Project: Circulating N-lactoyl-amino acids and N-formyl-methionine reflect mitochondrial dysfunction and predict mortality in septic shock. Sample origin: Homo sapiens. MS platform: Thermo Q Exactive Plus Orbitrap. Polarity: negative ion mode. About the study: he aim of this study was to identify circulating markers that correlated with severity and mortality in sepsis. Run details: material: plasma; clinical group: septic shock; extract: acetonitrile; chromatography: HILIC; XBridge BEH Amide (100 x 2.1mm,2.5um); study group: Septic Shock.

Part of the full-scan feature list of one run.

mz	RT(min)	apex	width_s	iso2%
608.049	4.78	7.3e4	5	-
207.018	4.78	7.0e4	11	-
162.023	4.78	6.7e4	5	-
327.071	4.78	6.4e4	5	-
425.135	4.78	6.4e4	9	-
305.039	4.78	6.3e4	7	-
107.050	4.78	5.8e4	6	-
641.319	4.78	5.5e4	5	-
217.083	4.80	9.3e5	7	-
385.088	4.80	8.6e5	7	-
262.070	4.80	6.8e5	7	-
383.123	4.80	5.5e5	6	-
360.130	4.80	4.3e5	6	-
239.991	4.80	3.6e5	8	-
163.040	4.80	3.4e5	7	-
592.075	4.80	3.3e5	6	-
238.025	4.80	2.4e5	7	-
541.266	4.80	2.1e5	6	-
181.064	4.80	2.0e5	7	-
208.062	4.80	2.0e5	6	-
320.162	4.80	1.8e5	11	-
590.109	4.80	1.7e5	5	-
93.035	4.80	1.7e5	7	-
119.050	4.80	1.5e5	7	-
148.041	4.80	1.3e5	18	-
813.821	4.80	1.3e5	8	-
403.027	4.80	1.2e5	6	-
118.918	4.80	1.1e5	12	-
202.049	4.80	1.1e5	8	-
236.002	4.80	1.0e5	5	-
673.192	4.80	1.0e5	5	-
401.062	4.80	1.0e5	6	-
240.022	4.80	9.5e4	6	-
588.144	4.80	8.5e4	5	-
277.074	4.80	8.4e4	9	-
256.119	4.80	8.1e4	6	-
956.919	4.80	8.0e4	5	-
134.061	4.80	6.4e4	8	-
324.073	4.80	6.3e4	9	-
278.044	4.80	6.2e4	6	-
405.104	4.80	6.1e4	5	-
259.145	4.80	5.6e4	8	-
270.967	4.80	5.4e4	5	-
162.056	4.80	5.1e4	6	-
113.024	4.82	6.6e5	20	-
181.950	4.82	4.1e5	7	-
165.023	4.82	3.3e5	8	-
116.929	4.82	3.2e5	9	-
182.111	4.82	2.6e5	7	-
236.060	4.82	1.6e5	6	-
166.029	4.82	1.5e5	6	-
248.973	4.82	1.4e5	49	-
283.030	4.82	1.4e5	8	-
339.056	4.82	1.1e5	13	-
194.906	4.82	1.0e5	11	-
182.017	4.82	9.6e4	8	-
244.094	4.82	9.1e4	5	-
267.010	4.82	8.4e4	7	-
838.843	4.82	8.1e4	7	-
445.012	4.82	8.0e4	6	-
221.053	4.82	7.8e4	14	-
164.998	4.82	6.6e4	7	-
229.048	4.82	6.4e4	9	-
275.054	4.82	6.1e4	7	-
443.046	4.82	6.0e4	5	-
639.304	4.82	6.0e4	19	-
272.063	4.82	5.7e4	8	-
84.029	4.82	5.6e4	32	-
189.088	4.84	7.8e5	7	-
116.035	4.84	7.4e5	6	-
339.092	4.84	2.0e5	6	-
397.116	4.84	1.5e5	18	-
116.066	4.84	1.4e5	8	-
152.996	4.84	1.2e5	11	-
192.030	4.84	1.1e5	6	-
136.007	4.84	6.7e4	11	-
332.080	4.84	5.9e4	11	-
187.036	4.84	5.6e4	5	-
285.134	4.84	5.5e4	6	-
329.029	4.85	7.9e5	5	-
186.088	4.85	6.2e5	7	-
134.028	4.85	3.5e5	6	-
220.065	4.85	3.3e5	6	-
365.089	4.85	3.1e5	6	-
204.088	4.85	2.8e5	8	-
145.062	4.85	2.3e5	7	-
91.030	4.85	2.0e5	40	-
178.037	4.85	2.0e5	6	-
156.053	4.85	1.8e5	24	-
334.095	4.85	1.6e5	8	-
377.137	4.85	1.0e5	7	-
200.969	4.85	8.9e4	11	-
106.041	4.85	6.4e4	38	-
296.135	4.85	6.2e4	5	-
367.136	4.85	5.2e4	6	-
134.895	4.87	1.1e6	8	-
98.025	4.87	6.5e5	13	-
307.047	4.87	6.0e5	6	-
74.025	4.87	5.2e5	8	-
281.067	4.87	4.8e5	8	-
